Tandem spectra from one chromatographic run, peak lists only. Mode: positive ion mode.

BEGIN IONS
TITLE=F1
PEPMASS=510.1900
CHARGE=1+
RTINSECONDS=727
223.053 293
224.056 211
237.080 999
238.081 362
239.077 759
279.115 50
280.118 74
453.122 47
454.128 231
510.190 290
END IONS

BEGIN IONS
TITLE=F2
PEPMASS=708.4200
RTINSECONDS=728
621.271 266
622.998 826
648.257 454
650.354 227
664.165 229
669.292 192
673.386 184
682.697 176
690.288 729
691.445 999
END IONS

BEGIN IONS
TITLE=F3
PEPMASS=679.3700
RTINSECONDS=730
269.113 152
349.234 102
419.156 96
531.636 111
623.653 121
649.258 368
661.078 140
661.830 926
662.563 999
664.359 234
END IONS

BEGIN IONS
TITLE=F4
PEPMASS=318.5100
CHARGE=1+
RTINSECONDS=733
96.118 96
111.148 999
181.173 94
203.223 183
255.217 106
262.270 86
271.964 135
277.276 120
300.268 184
301.299 245
END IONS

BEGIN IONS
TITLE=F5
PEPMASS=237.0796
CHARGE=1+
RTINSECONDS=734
104.068 205
123.134 88
138.144 100
159.109 61
177.144 93
179.215 221
191.165 102
195.152 73
201.217 98
219.091 999
END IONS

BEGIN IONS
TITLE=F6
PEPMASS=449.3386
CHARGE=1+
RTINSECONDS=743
141.188 132
291.187 100
309.258 105
361.210 141
364.285 94
389.125 263
391.142 223
431.262 953
432.254 284
449.343 999
END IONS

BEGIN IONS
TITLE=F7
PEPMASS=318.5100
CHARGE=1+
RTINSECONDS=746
96.135 158
111.136 999
112.130 120
127.152 346
157.136 261
165.181 104
258.271 124
275.335 106
300.093 343
301.064 567
END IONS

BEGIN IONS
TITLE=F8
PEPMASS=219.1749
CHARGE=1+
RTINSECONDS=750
159.094 680
160.102 163
161.159 251
163.137 999
173.159 93
175.191 219
177.095 222
177.980 98
191.241 309
201.073 713
END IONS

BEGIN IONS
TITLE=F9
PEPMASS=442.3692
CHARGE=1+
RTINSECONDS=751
121.892 61
159.008 107
296.895 74
310.170 65
357.148 999
374.429 69
382.264 195
399.363 260
424.366 158
442.374 787
END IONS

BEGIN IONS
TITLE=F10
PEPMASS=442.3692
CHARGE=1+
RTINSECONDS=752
357.068 462
369.276 134
382.051 403
383.050 277
384.196 279
385.068 204
406.283 227
407.308 125
424.319 999
425.252 633
END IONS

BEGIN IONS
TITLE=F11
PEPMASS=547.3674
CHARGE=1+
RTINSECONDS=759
210.136 154
227.116 85
462.126 65
487.198 177
488.827 183
511.340 74
512.322 59
528.587 83
529.399 413
530.352 999
END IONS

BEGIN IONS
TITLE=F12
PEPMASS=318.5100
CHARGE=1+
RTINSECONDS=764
111.141 999
143.005 288
157.104 372
169.140 200
233.269 136
255.310 243
258.174 151
297.296 165
300.159 304
301.257 888
END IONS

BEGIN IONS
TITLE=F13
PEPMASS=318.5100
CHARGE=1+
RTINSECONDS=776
97.111 187
99.050 232
157.031 659
159.065 204
207.214 437
236.188 201
260.039 224
261.041 199
300.344 376
301.147 999
END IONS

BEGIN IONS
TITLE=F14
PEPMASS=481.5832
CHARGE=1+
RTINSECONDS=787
120.089 38
121.058 248
181.085 999
182.077 30
449.536 901
450.198 21
463.406 45
END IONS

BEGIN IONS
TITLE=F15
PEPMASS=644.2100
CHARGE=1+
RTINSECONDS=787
357.172 115
371.091 143
372.078 80
373.102 168
447.124 157
459.316 91
595.063 999
609.157 138
626.517 138
627.535 336
END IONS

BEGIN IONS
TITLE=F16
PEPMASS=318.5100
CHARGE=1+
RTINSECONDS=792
95.119 999
157.109 709
191.179 255
258.081 153
260.143 145
261.159 115
273.919 107
283.154 125
300.198 496
301.135 946
END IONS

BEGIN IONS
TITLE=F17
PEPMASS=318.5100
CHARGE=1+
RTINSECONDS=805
97.032 225
99.110 179
101.051 118
111.137 683
143.165 128
157.098 508
260.207 175
263.143 226
300.170 310
301.189 999
END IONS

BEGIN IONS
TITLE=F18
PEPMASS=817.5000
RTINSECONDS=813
264.940 26
283.002 999
535.489 300
547.209 28
557.473 271
575.549 54
799.505 35
END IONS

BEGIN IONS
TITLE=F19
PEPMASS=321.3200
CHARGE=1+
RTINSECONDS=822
97.131 82
109.131 63
111.137 74
123.145 60
125.163 38
135.145 47
137.141 48
149.157 43
163.187 40
303.304 999
END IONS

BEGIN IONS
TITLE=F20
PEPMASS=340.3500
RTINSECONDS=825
111.094 27
227.251 31
241.242 28
255.322 38
269.291 34
284.267 40
304.291 311
305.296 465
322.317 547
323.320 999
END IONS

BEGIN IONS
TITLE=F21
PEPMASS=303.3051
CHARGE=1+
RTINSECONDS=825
121.092 219
135.094 451
149.138 414
163.122 339
177.178 244
191.164 176
219.211 168
233.232 169
247.221 187
303.309 999
END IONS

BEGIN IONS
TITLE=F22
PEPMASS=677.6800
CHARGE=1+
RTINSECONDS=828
321.324 22
322.301 30
338.365 494
339.339 999
340.343 511
END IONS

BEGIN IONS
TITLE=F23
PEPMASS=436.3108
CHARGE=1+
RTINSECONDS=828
98.976 38
376.290 999
394.301 183
436.312 823
END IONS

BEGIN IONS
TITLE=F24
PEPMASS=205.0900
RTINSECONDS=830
107.133 62
109.149 286
121.128 332
123.094 287
135.119 501
145.145 84
147.094 83
149.044 999
177.142 128
187.099 269
END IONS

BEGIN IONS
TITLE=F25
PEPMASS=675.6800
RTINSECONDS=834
115.047 154
149.124 160
173.210 183
184.074 999
185.078 211
198.963 171
250.264 167
289.716 171
609.981 181
END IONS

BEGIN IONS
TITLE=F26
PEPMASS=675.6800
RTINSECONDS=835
338.324 999
339.009 39
590.501 37
591.213 46
615.307 79
618.082 46
626.256 35
632.013 39
657.429 93
658.594 89
END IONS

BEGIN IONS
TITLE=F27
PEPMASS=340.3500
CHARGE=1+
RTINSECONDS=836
213.174 31
227.282 29
256.271 27
270.291 28
284.279 32
303.261 43
304.348 47
305.301 467
322.346 145
323.314 999
END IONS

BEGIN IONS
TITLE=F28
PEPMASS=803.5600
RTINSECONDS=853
203.214 60
204.178 45
219.134 999
220.135 788
221.120 191
562.164 46
729.450 46
730.541 127
784.928 115
786.377 945
END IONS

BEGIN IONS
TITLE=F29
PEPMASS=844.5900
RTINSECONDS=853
369.154 182
408.309 387
626.235 956
644.218 277
742.183 191
759.397 433
784.393 633
788.459 999
826.451 304
827.484 207
END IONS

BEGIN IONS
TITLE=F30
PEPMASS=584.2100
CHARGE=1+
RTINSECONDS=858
237.080 999
238.081 326
239.077 524
311.099 56
312.100 25
313.097 63
END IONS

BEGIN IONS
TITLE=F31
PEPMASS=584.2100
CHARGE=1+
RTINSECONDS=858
237.099 161
238.097 71
239.066 113
313.101 22
373.125 44
534.449 126
535.194 999
END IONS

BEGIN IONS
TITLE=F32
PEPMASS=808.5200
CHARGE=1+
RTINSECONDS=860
152.007 68
219.175 31
241.157 34
370.175 129
371.178 130
372.180 43
588.344 29
589.346 99
590.349 87
808.516 999
END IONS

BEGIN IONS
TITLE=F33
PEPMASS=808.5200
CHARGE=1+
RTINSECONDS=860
241.134 14
242.133 10
370.134 83
371.148 85
372.124 28
588.389 75
589.341 224
590.341 178
808.511 999
END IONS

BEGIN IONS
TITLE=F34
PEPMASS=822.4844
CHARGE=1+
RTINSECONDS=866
370.173 21
386.181 35
604.243 313
762.508 23
763.500 19
766.445 182
794.680 53
804.496 53
805.597 35
822.493 999
END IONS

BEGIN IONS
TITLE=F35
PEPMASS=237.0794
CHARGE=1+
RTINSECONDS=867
103.990 268
109.112 107
177.156 149
179.164 210
191.131 186
195.189 81
201.205 152
219.141 999
220.193 108
237.076 283
END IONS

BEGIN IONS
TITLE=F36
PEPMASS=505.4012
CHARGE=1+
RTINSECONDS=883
385.366 101
407.269 276
421.090 111
445.129 245
447.137 243
460.869 97
487.426 468
488.349 394
496.919 999
497.526 277
END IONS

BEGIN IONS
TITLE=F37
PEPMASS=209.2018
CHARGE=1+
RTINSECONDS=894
149.006 609
151.103 68
152.155 118
153.121 67
163.162 95
165.186 46
167.076 317
182.182 292
191.135 999
192.151 75
END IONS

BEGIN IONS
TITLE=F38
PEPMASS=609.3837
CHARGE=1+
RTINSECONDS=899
419.219 521
475.307 919
479.201 218
549.541 376
550.796 290
551.474 199
553.277 319
572.989 211
591.380 999
592.451 342
END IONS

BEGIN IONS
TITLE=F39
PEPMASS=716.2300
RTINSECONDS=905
223.064 118
237.080 512
281.052 185
285.010 109
299.062 131
341.019 373
355.071 999
359.030 258
371.102 135
429.090 294
END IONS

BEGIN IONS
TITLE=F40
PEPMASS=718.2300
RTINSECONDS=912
429.023 220
430.056 160
431.052 364
446.189 101
447.127 295
633.032 107
668.483 154
669.208 999
683.231 547
700.504 164
END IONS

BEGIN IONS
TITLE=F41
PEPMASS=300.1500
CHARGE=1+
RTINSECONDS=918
182.133 8
212.114 9
214.764 12
241.068 12
245.204 16
254.173 17
255.243 12
282.094 77
283.201 200
300.153 999
END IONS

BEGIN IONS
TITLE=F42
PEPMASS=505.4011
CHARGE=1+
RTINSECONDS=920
357.214 211
385.081 305
420.148 214
445.398 289
447.184 657
470.230 210
487.512 319
488.384 622
496.835 999
497.474 370
END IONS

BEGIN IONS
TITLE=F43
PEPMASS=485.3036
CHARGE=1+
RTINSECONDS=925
123.042 537
164.922 953
181.084 999
195.100 421
197.080 420
239.127 449
256.263 554
329.172 465
330.177 510
353.193 469
END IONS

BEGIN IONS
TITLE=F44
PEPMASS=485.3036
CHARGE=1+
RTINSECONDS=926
353.257 242
355.148 219
359.185 353
425.279 789
426.299 219
427.032 279
443.092 169
467.290 999
468.255 421
476.922 206
END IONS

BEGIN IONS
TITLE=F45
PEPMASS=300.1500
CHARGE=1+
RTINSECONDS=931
139.094 52
212.077 51
240.946 130
254.146 89
257.165 49
264.135 93
265.193 79
272.020 48
282.161 516
283.117 999
END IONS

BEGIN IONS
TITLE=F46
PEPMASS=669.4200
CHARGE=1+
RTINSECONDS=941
267.269 141
481.129 133
539.351 140
584.082 199
609.225 264
611.328 999
613.210 421
651.084 362
651.690 151
660.748 141
END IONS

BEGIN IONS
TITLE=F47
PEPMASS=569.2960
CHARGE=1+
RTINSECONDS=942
401.108 192
457.171 999
513.234 139
END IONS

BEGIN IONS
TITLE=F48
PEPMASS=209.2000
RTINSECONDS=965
113.120 59
139.100 221
149.025 666
152.178 111
153.200 77
167.126 459
173.194 52
182.215 365
191.105 999
192.208 59
END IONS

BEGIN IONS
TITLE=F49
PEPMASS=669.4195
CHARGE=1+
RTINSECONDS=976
283.263 61
443.171 60
499.241 999
500.245 300
555.303 901
555.391 58
556.306 288
611.366 214
612.373 61
613.269 64
END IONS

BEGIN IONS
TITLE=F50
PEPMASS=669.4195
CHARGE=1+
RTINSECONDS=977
311.255 35
539.167 47
571.601 81
609.154 90
610.515 59
611.392 999
613.049 79
651.321 132
652.502 87
661.369 59
END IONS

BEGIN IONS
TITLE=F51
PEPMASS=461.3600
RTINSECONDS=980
85.090 367
99.125 392
141.120 729
149.070 84
155.075 526
289.092 999
303.158 648
307.154 288
321.147 236
403.024 26
END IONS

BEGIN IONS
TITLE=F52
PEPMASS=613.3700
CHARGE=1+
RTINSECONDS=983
444.182 80
445.185 98
499.242 51
500.245 478
501.248 999
556.308 60
557.310 262
613.375 25
END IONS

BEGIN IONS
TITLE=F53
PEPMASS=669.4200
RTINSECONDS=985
413.175 111
467.430 118
523.371 122
537.217 109
539.362 155
548.397 91
567.279 98
575.432 91
611.309 999
651.433 185
END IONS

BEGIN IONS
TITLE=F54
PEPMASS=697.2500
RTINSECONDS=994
611.983 309
612.803 253
637.332 586
638.772 410
639.701 177
653.199 170
661.372 169
678.473 163
679.433 999
680.499 660
END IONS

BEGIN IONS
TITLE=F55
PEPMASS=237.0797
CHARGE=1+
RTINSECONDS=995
104.139 507
123.129 94
140.168 58
177.106 230
179.128 242
195.209 135
209.144 132
218.066 107
219.216 999
220.182 189
END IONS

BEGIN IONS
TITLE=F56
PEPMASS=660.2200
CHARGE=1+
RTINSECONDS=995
163.061 71
165.058 27
237.080 852
238.081 497
239.077 999
240.078 229
241.073 115
311.099 27
312.098 32
313.097 92
END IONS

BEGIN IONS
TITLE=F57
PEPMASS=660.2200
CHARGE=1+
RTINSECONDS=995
237.068 49
238.055 29
239.036 57
240.105 21
609.279 23
610.498 150
611.140 999
END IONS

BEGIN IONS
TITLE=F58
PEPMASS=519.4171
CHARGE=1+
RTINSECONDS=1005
313.181 148
435.068 240
459.264 613
460.373 182
461.285 332
475.119 147
483.304 194
501.294 999
502.239 366
510.887 262
END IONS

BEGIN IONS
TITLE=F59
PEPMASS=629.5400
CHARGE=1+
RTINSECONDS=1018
203.210 32
204.238 35
269.235 34
270.229 60
271.210 43
341.334 479
342.331 999
343.335 621
344.341 33
612.492 39
END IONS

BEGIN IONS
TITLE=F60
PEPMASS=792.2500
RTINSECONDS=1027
429.129 149
447.127 135
503.051 168
504.097 176
505.149 305
742.654 286
743.288 999
757.235 364
760.592 179
774.403 146
END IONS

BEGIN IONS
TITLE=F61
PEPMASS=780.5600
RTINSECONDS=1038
184.039 999
451.267 75
532.279 260
554.294 134
597.433 127
720.468 45
721.484 198
740.588 173
741.661 89
763.481 90
END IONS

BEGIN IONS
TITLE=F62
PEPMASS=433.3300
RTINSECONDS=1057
85.087 418
127.081 699
141.074 723
149.040 184
275.122 951
289.041 999
293.147 254
307.181 250
415.251 169
416.224 172
END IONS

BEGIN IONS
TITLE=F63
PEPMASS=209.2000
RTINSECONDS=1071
139.186 257
149.046 614
151.140 91
152.131 175
153.130 105
163.158 63
166.914 359
168.016 48
191.125 999
192.139 106
END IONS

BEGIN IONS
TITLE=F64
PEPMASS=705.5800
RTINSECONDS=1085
125.000 21
184.074 999
185.078 273
186.078 115
END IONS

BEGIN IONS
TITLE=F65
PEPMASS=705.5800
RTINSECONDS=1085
184.062 999
185.071 296
186.104 132
686.626 34
687.572 133
END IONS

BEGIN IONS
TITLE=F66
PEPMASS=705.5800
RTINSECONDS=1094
184.074 999
185.077 279
186.078 113
END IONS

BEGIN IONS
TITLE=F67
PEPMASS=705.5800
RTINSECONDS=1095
184.027 999
185.052 300
186.045 104
686.524 26
687.616 141
END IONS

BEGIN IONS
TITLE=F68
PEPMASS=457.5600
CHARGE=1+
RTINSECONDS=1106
120.983 999
122.035 25
325.163 24
373.132 25
384.430 25
397.142 49
399.221 36
439.287 61
END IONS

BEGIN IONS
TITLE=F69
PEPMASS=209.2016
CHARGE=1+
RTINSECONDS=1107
139.115 339
149.038 723
152.166 187
153.197 108
163.141 84
167.034 405
181.084 68
182.195 565
191.089 999
192.085 132
END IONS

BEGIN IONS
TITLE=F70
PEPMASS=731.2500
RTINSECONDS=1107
184.074 999
185.077 134
237.080 178
238.081 61
END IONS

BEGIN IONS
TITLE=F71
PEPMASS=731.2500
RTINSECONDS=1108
184.061 272
185.029 51
237.064 81
238.050 37
681.245 118
682.188 999
712.585 34
END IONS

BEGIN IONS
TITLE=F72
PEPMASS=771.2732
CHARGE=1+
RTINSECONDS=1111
117.045 43
162.956 999
184.074 570
465.941 45
549.489 111
550.492 67
711.433 395
712.443 206
END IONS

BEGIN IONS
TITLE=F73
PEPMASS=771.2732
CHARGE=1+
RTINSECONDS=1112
711.478 999
712.477 544
END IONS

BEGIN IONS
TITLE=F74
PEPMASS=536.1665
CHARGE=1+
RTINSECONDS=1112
147.066 147
149.046 424
221.085 133
281.052 999
299.063 572
326.967 124
341.019 159
344.978 145
359.030 95
415.039 467
END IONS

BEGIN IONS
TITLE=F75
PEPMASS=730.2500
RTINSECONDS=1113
184.060 113
237.053 100
681.102 999
END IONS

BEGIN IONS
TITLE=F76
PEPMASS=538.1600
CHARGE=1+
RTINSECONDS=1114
147.066 247
149.045 745
281.052 846
282.053 407
283.049 999
299.062 532
300.063 235
301.060 606
346.975 228
417.036 752
END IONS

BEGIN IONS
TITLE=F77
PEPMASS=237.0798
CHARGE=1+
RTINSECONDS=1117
123.142 102
140.135 72
177.204 193
179.148 160
191.062 166
193.085 64
195.156 69
209.047 82
219.157 999
220.133 71
END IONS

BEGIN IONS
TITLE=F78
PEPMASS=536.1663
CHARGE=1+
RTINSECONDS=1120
147.066 151
149.045 428
221.085 132
223.064 104
281.052 999
299.063 589
326.967 118
341.019 151
344.978 135
415.038 472
END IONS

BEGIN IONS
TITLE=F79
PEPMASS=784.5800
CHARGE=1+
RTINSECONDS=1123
184.009 999
185.047 226
186.095 88
724.498 29
725.577 74
767.500 24
END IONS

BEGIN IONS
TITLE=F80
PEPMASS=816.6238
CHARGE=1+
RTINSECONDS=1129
133.086 122
183.035 67
184.074 819
233.875 64
413.665 72
457.959 65
478.330 415
502.330 999
721.492 76
736.231 80
END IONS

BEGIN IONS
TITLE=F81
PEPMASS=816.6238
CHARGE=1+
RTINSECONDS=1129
478.326 343
502.380 999
631.597 187
675.497 473
757.478 176
758.559 935
780.607 354
781.633 168
798.705 238
799.641 984
END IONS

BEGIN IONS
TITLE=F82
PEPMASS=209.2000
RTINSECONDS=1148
139.040 304
149.012 715
151.159 76
153.163 81
163.177 65
167.075 383
168.119 48
182.195 644
191.053 999
192.177 153
END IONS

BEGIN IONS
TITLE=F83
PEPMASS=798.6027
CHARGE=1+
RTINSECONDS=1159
184.080 49
544.336 999
674.568 112
738.602 64
739.577 232
740.585 55
766.613 352
780.385 37
781.518 55
798.598 984
END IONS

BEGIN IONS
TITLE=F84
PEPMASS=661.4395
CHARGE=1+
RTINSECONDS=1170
493.252 239
549.315 829
605.377 999
661.440 474
END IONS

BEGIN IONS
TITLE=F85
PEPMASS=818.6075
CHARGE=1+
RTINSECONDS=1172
184.004 403
635.487 137
759.469 999
801.638 27
818.613 89
END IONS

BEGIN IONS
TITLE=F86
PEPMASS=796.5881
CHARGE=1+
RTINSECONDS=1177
183.995 999
655.568 38
737.483 101
738.531 23
753.467 169
796.593 652
END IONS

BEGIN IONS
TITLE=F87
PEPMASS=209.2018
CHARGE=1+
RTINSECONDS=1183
124.139 85
139.161 289
149.020 604
151.042 124
152.145 216
153.160 74
163.139 73
167.143 484
182.190 784
191.092 999
END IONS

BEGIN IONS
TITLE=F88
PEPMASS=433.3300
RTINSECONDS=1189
85.096 414
127.060 710
141.090 878
148.947 223
275.135 999
289.114 911
293.182 246
307.150 282
415.215 207
416.244 254
END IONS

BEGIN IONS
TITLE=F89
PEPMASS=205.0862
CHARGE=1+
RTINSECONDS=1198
137.003 79
149.098 91
159.118 139
163.076 116
163.113 190
184.071 88
192.944 80
205.087 999
END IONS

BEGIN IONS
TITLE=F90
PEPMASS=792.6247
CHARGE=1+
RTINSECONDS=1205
104.107 254
184.074 999
239.852 30
250.293 35
291.258 33
419.257 48
478.329 347
673.494 30
724.824 34
730.273 33
END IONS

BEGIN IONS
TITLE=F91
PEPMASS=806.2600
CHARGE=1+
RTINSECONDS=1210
163.061 27
223.065 23
237.080 999
238.081 268
239.077 248
311.099 52
313.096 31
END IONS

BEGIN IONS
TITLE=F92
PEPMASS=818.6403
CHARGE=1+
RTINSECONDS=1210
478.304 120
479.346 52
504.430 150
758.630 60
759.494 70
760.554 999
782.625 67
800.801 41
801.449 45
818.638 193
END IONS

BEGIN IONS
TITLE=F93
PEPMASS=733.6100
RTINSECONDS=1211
184.074 999
185.077 245
186.078 101
END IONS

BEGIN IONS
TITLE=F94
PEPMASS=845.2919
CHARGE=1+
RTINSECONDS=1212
478.340 470
479.388 120
504.413 999
505.424 286
588.485 190
760.572 760
774.657 734
784.584 890
785.622 386
827.704 258
END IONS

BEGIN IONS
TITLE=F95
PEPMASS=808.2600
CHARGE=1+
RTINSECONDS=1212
163.060 31
184.075 41
237.080 999
238.081 473
239.077 664
240.078 128
241.074 55
311.096 37
312.099 30
313.096 58
END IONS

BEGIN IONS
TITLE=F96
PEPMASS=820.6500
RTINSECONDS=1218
184.057 124
478.340 21
504.304 69
760.935 30
761.630 119
762.604 197
782.572 999
783.598 300
803.621 33
END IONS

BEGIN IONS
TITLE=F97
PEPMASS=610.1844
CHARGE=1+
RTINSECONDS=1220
149.045 179
221.085 378
239.096 93
267.000 162
281.052 245
285.011 273
299.063 142
355.071 999
400.986 190
415.039 100
END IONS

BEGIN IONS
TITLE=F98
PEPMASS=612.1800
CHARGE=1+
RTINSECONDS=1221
149.045 192
221.085 348
223.082 171
281.052 208
283.050 153
285.011 182
355.071 614
356.071 383
357.069 999
402.984 195
END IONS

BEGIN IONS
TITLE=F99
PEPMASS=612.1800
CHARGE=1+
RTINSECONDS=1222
221.101 31
281.029 40
283.019 38
355.092 552
356.102 350
357.095 999
371.090 39
373.070 57
579.148 99
595.128 75
END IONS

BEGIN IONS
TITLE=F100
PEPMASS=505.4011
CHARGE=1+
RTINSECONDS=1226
108.961 194
163.016 343
275.103 184
296.697 176
363.285 162
417.496 194
446.277 999
447.288 394
490.469 167
491.974 171
END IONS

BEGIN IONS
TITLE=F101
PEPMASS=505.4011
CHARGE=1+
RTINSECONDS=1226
364.362 87
424.913 54
445.179 125
446.340 147
447.236 351
470.429 65
475.787 46
487.327 336
488.239 207
497.011 999
END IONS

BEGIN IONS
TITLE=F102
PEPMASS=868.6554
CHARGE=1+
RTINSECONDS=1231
146.982 686
184.074 156
504.346 519
506.361 403
526.330 999
600.504 405
603.531 216
625.522 293
724.500 350
808.575 246
END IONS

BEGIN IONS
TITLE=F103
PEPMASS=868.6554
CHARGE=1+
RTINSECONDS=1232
504.357 111
506.325 93
526.309 228
783.560 496
808.652 470
809.533 155
810.575 699
832.600 87
850.542 42
868.663 999
END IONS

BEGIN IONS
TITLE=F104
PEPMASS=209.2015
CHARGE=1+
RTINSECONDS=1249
100.128 171
149.043 839
151.197 71
152.090 213
153.132 159
163.193 94
167.089 508
182.171 567
191.085 999
192.207 161
END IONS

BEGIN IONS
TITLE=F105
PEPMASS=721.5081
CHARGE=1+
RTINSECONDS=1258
184.191 576
380.376 283
434.292 270
436.376 291
503.072 381
636.317 291
645.497 337
661.173 999
685.492 607
704.390 452
END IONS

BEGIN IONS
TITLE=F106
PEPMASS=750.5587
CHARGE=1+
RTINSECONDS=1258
125.000 32
184.074 999
185.077 251
186.078 93
551.323 22
END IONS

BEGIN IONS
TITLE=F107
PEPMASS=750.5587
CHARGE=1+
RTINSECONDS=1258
184.074 999
185.062 208
186.098 40
496.460 41
625.582 105
626.569 97
663.541 162
692.615 25
732.179 22
END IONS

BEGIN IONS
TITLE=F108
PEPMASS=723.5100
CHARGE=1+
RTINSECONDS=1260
599.561 148
607.445 56
608.393 44
637.861 30
663.400 652
664.411 999
665.368 49
704.466 37
705.479 263
706.556 289
END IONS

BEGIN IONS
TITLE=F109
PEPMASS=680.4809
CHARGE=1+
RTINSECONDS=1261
535.454 141
557.378 167
595.281 67
620.296 135
624.439 97
645.307 76
662.722 296
663.453 411
672.255 67
680.490 999
END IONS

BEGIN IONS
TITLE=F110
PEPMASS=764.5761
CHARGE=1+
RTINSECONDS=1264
102.128 999
184.074 227
185.077 38
186.078 23
746.423 50
END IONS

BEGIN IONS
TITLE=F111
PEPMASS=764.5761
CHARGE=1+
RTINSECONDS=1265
184.062 692
378.314 481
583.799 283
663.389 825
704.454 440
726.576 371
728.415 934
745.562 387
746.575 999
747.442 866
END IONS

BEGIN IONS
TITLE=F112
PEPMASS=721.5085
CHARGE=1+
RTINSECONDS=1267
184.079 999
185.119 683
335.401 516
489.449 288
597.613 389
661.461 895
663.015 501
663.622 531
703.569 827
705.020 373
END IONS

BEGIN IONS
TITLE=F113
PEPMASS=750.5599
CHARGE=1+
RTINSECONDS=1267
111.135 34
146.982 40
184.074 999
185.077 212
186.079 46
242.252 34
292.260 34
319.862 39
432.237 38
495.266 47
END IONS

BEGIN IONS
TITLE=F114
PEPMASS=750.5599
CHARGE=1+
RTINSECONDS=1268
184.030 300
625.554 121
626.572 107
663.514 135
690.402 57
691.563 135
692.548 53
732.589 88
733.533 54
750.556 999
END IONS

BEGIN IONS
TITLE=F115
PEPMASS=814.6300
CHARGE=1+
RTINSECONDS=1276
183.997 999
185.006 251
186.044 83
755.456 35
771.491 69
796.695 38
797.586 23
END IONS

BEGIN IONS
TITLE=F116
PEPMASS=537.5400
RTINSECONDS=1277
253.265 23
254.249 51
271.275 41
281.296 403
282.280 999
299.307 792
309.327 21
310.311 54
327.338 42
537.539 103
END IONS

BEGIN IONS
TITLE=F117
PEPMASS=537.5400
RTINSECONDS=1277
253.299 47
281.321 999
282.266 170
299.336 327
309.354 60
519.550 108
END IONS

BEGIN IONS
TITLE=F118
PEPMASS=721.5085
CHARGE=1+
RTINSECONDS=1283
184.018 999
185.072 74
703.612 22
END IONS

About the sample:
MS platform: LTQ Velos ETD
Method: LC-MS/MS lipidomics, positive mode
Run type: pooled QC
Dataset: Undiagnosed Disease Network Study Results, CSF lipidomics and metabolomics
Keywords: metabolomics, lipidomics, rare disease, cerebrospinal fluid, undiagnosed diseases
